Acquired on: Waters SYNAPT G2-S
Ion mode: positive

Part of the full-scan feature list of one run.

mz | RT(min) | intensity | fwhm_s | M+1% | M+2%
898.754 | 0.12 | 3.9e2 | 9 | - | -
840.642 | 0.14 | 3.7e2 | 8 | - | -
98.986 | 0.16 | 4.0e2 | 8 | - | -
145.037 | 0.16 | 3.9e2 | 8 | - | -
293.176 | 0.17 | 4.2e2 | 6 | - | -
149.083 | 0.21 | 4.0e2 | 9 | - | -
761.563 | 0.23 | 4.2e2 | 7 | - | -
284.329 | 0.23 | 3.3e2 | 6 | - | -
874.787 | 0.23 | 3.0e2 | 8 | - | -
591.492 | 0.54 | 3.8e2 | 10 | - | -
577.375 | 0.55 | 3.7e2 | 11 | - | -
752.586 | 0.57 | 4.7e2 | 5 | - | -
567.381 | 0.57 | 4.4e2 | 12 | - | -
136.931 | 0.57 | 3.7e2 | 4 | - | -
871.713 | 0.57 | 3.5e2 | 12 | - | -
563.501 | 0.59 | 4.3e2 | 9 | - | -
537.147 | 0.60 | 4.4e2 | 5 | - | -
355.069 | 0.60 | 4.2e2 | 13 | - | -
565.357 | 0.60 | 3.9e2 | 11 | - | -
553.449 | 0.62 | 3.9e2 | 10 | - | -
186.186 | 0.64 | 4.7e2 | 17 | - | -
348.069 | 0.64 | 4.7e2 | 12 | - | -
186.900 | 0.64 | 3.6e2 | 24 | - | -
196.001 | 0.64 | 3.5e2 | 21 | - | -
245.225 | 0.64 | 3.3e2 | 14 | - | -
282.221 | 0.67 | 4.5e2 | 23 | - | -
182.961 | 0.69 | 4.7e2 | 36 | - | -
123.092 | 0.69 | 4.3e2 | 43 | - | -
170.928 | 0.69 | 4.1e2 | 9 | - | -
124.965 | 0.69 | 3.8e2 | 37 | - | -
891.682 | 0.69 | 3.8e2 | 8 | - | -
385.234 | 0.69 | 3.6e2 | 7 | - | -
449.261 | 0.71 | 3.1e2 | 8 | - | -
668.617 | 0.72 | 4.6e2 | 14 | - | -
383.328 | 0.72 | 4.1e2 | 13 | - | -
617.517 | 0.72 | 3.9e2 | 6 | - | -
397.293 | 0.72 | 3.7e2 | 8 | - | -
550.613 | 0.74 | 4.0e2 | 8 | - | -
281.051 | 0.74 | 3.9e2 | 13 | - | -
600.496 | 0.74 | 3.3e2 | 9 | - | -
